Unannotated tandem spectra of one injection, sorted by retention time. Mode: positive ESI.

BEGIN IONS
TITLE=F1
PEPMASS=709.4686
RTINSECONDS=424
709.471 100
END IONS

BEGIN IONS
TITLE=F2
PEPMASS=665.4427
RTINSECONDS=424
665.444 100
END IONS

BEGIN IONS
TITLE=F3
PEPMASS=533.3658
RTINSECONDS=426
533.365 100
END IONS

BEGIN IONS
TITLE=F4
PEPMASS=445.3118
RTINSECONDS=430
183.136 4
263.231 4
325.274 14
445.312 100
END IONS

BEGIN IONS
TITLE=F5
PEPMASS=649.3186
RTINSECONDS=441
133.084 5
529.372 5
530.373 4
649.317 100
END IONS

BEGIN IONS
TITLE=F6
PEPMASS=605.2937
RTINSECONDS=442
485.342 4
525.348 4
603.410 6
605.293 100
END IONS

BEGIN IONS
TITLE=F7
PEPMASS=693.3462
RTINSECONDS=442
177.111 4
693.345 100
END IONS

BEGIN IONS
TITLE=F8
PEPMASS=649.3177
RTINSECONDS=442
529.367 9
649.319 100
END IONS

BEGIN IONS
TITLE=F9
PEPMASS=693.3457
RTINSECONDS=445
573.396 5
574.407 2
591.401 2
592.411 1
593.416 2
693.346 100
END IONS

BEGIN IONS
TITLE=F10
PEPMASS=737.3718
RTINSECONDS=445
617.410 4
637.438 4
734.481 2
737.373 100
END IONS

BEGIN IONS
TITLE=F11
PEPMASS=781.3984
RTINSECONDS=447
177.111 3
680.468 4
681.456 4
781.398 100
END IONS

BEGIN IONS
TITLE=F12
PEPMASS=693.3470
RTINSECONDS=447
693.244 5
693.343 100
END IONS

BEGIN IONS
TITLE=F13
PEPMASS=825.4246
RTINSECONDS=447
723.489 5
724.488 7
725.496 6
825.425 100
END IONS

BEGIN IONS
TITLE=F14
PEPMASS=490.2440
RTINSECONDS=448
277.096 11
331.179 9
419.171 11
437.186 9
439.276 100
439.774 54
440.277 12
487.730 9
490.244 46
END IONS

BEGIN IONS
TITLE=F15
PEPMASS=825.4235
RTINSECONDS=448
399.174 7
724.486 7
725.484 5
825.420 100
END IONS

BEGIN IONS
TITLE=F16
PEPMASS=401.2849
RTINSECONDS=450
281.246 4
296.293 91
297.296 23
298.298 3
399.176 3
401.285 100
END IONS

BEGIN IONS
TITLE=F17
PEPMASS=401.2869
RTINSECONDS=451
281.245 3
296.294 100
297.297 27
298.299 4
401.286 70
END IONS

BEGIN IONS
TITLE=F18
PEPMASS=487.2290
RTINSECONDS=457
142.937 12
144.933 3
365.146 12
367.277 4
383.154 14
384.153 3
401.165 16
407.270 7
419.172 26
420.175 5
421.170 6
437.182 11
439.184 3
487.230 100
END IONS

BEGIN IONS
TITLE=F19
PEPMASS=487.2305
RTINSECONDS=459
142.937 13
365.143 18
366.150 5
367.281 7
383.155 27
384.174 3
401.167 21
407.275 6
419.176 43
420.180 8
421.177 3
424.185 4
437.187 16
438.204 3
487.231 100
END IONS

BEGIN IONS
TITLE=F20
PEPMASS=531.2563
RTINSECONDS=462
142.938 8
411.307 13
427.301 4
451.301 9
531.256 100
END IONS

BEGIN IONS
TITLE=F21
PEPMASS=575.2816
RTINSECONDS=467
455.331 9
495.327 7
496.329 4
572.344 4
575.283 100
END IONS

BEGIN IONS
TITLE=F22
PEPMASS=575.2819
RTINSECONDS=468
142.938 3
177.113 3
233.186 3
455.334 10
456.325 4
495.326 3
575.282 100
END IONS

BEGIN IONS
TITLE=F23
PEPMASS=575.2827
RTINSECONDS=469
265.104 3
455.330 11
456.334 3
495.330 6
496.331 4
575.283 100
END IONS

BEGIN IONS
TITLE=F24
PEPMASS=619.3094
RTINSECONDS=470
499.362 7
500.364 2
619.309 100
END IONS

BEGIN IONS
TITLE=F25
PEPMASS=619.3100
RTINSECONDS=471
265.103 1
309.128 1
499.361 10
500.361 2
501.371 1
539.353 1
540.359 1
617.276 1
617.373 1
619.312 100
END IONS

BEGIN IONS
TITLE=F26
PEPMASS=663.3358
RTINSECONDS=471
543.386 6
544.399 2
545.382 1
583.380 1
663.336 100
END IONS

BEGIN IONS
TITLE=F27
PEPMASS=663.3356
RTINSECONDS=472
543.386 5
544.394 1
661.451 1
663.336 100
END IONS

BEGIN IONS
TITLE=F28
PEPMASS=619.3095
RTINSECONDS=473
133.088 6
499.360 8
500.363 5
619.310 100
END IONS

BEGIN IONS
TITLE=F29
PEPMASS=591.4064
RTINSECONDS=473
591.407 100
END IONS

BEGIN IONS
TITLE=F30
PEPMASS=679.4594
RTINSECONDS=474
333.180 1
677.074 1
677.362 3
679.459 100
END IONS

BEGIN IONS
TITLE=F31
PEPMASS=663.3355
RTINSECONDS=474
133.088 3
177.110 4
543.379 5
544.385 2
661.399 4
663.337 100
END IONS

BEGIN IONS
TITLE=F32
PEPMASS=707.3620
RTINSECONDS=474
587.412 4
588.406 2
606.428 2
607.440 3
705.422 3
707.363 100
END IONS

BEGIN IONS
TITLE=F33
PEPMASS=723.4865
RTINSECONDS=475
721.388 37
723.482 100
END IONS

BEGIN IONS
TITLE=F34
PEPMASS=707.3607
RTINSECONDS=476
587.427 6
707.364 100
END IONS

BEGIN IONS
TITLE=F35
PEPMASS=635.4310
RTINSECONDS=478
633.334 13
635.432 100
END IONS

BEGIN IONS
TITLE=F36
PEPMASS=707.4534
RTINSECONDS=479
227.197 3
707.450 100
END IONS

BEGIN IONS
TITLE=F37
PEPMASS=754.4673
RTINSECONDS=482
133.089 10
144.074 7
166.088 7
177.111 7
210.114 4
333.188 7
377.208 4
751.483 4
752.365 8
752.493 5
754.466 100
END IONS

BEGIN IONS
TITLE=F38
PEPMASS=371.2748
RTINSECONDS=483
283.263 14
309.276 6
310.307 23
311.306 8
354.336 9
355.339 5
371.275 100
END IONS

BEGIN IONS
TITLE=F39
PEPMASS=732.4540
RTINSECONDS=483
133.084 4
166.086 5
177.111 5
377.214 4
729.454 6
729.953 4
732.453 100
END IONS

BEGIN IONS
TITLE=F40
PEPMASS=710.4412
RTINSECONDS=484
133.086 3
144.073 2
166.086 3
188.100 2
221.138 2
333.185 3
377.210 2
707.446 6
707.939 2
708.457 5
710.440 100
END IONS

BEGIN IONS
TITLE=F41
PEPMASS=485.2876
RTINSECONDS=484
227.201 36
287.154 16
310.301 16
395.208 20
485.287 100
END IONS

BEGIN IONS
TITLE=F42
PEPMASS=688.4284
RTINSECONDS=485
117.091 2
133.086 5
144.075 3
166.089 2
177.109 2
188.096 1
333.184 2
685.433 4
686.431 2
688.429 100
END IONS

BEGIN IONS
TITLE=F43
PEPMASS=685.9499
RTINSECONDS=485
133.084 19
144.077 14
166.088 16
177.112 20
188.103 7
289.158 10
333.188 7
347.174 6
377.215 12
419.223 7
605.414 6
683.432 100
684.435 66
685.950 12
END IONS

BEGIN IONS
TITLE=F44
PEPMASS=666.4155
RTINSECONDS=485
133.087 3
144.075 3
166.088 2
177.111 3
188.105 3
289.161 2
333.181 4
377.216 4
663.308 2
663.418 4
663.899 3
664.419 2
666.416 100
END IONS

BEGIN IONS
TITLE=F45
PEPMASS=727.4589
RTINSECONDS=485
133.083 4
727.460 100
END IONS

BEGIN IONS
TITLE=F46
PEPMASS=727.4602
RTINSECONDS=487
641.349 1
727.459 100
END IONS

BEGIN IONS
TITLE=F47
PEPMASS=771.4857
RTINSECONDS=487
771.360 3
771.486 100
END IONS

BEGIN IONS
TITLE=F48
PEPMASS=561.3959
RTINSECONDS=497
561.395 100
END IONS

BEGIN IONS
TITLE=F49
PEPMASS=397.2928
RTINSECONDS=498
121.063 6
121.100 3
145.016 5
165.090 3
233.069 4
271.154 4
277.090 3
309.277 100
310.283 24
310.306 15
377.235 4
END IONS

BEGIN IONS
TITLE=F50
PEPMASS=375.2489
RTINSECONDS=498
249.109 14
375.248 100
END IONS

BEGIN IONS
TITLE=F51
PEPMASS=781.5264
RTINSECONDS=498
781.525 100
END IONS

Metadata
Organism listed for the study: Homo sapiens
Instrument: maXis
Sample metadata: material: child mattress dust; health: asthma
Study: Mattress Dust
MassIVE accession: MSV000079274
